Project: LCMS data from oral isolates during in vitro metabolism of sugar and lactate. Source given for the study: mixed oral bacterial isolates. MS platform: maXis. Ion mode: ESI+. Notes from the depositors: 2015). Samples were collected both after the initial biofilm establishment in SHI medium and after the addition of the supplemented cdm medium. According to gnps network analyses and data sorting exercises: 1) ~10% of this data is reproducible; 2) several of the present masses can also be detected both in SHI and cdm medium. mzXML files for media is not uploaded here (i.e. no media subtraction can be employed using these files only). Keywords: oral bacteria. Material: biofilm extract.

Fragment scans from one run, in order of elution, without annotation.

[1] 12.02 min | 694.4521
#peak_mz, intensity
694.447, 1000
184.076, 162
691.432, 138
691.560, 113
185.078, 106
276.153, 97
300.993, 93
618.159, 78
467.159, 75
221.031, 74

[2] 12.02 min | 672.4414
#peak_mz, intensity
672.433, 1000
669.959, 104
445.332, 96
133.082, 90
384.746, 90
385.207, 89
588.229, 86
492.954, 79
325.195, 78
567.282, 78

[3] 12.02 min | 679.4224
#peak_mz, intensity
679.420, 1000
677.409, 140
194.942, 122
180.047, 108
564.815, 104
226.967, 101
344.934, 95
636.839, 93
645.198, 90
329.238, 86

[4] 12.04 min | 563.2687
#peak_mz, intensity
563.264, 1000
504.246, 126
505.251, 90
490.238, 78
548.223, 60
475.238, 59
151.113, 54
107.087, 52
243.950, 50
291.158, 50

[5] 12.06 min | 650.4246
#peak_mz, intensity
650.422, 1000
648.433, 140
500.779, 62
100.950, 50
370.281, 48
103.070, 43
339.269, 43
647.880, 43
243.158, 43
508.796, 43

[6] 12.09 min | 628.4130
#peak_mz, intensity
628.404, 1000
124.077, 67
329.241, 67
313.318, 65
346.247, 65
102.067, 61
177.111, 61
314.874, 61
402.849, 60
420.881, 60

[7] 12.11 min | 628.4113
#peak_mz, intensity
628.407, 1000
626.430, 60
207.157, 36
625.036, 30
177.105, 28
286.965, 27
492.326, 27
301.079, 27
315.160, 26
516.320, 26

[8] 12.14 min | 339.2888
#peak_mz, intensity
339.287, 1000
174.901, 91
292.821, 68
337.212, 63
252.883, 58
281.176, 56
337.106, 55
308.224, 52
223.071, 51
323.371, 50

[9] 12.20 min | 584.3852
#peak_mz, intensity
584.383, 1000
582.321, 36
461.768, 35
395.244, 34
581.870, 34
581.905, 34
247.018, 32
342.083, 31
448.926, 31
580.100, 31

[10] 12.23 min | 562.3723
#peak_mz, intensity
562.367, 1000
553.474, 44
560.394, 40
559.427, 38
311.314, 27
439.747, 27
156.989, 25
559.869, 25
341.226, 24
546.868, 23

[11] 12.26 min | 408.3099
#peak_mz, intensity
250.177, 1000
221.174, 964
266.167, 467
362.301, 426
251.181, 369
192.135, 290
164.103, 284
236.161, 276
222.179, 249
178.117, 238

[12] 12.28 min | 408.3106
#peak_mz, intensity
250.177, 1000
221.176, 608
236.162, 532
266.175, 213
362.296, 211
178.120, 178
248.162, 148
406.289, 135
296.342, 124
251.182, 119
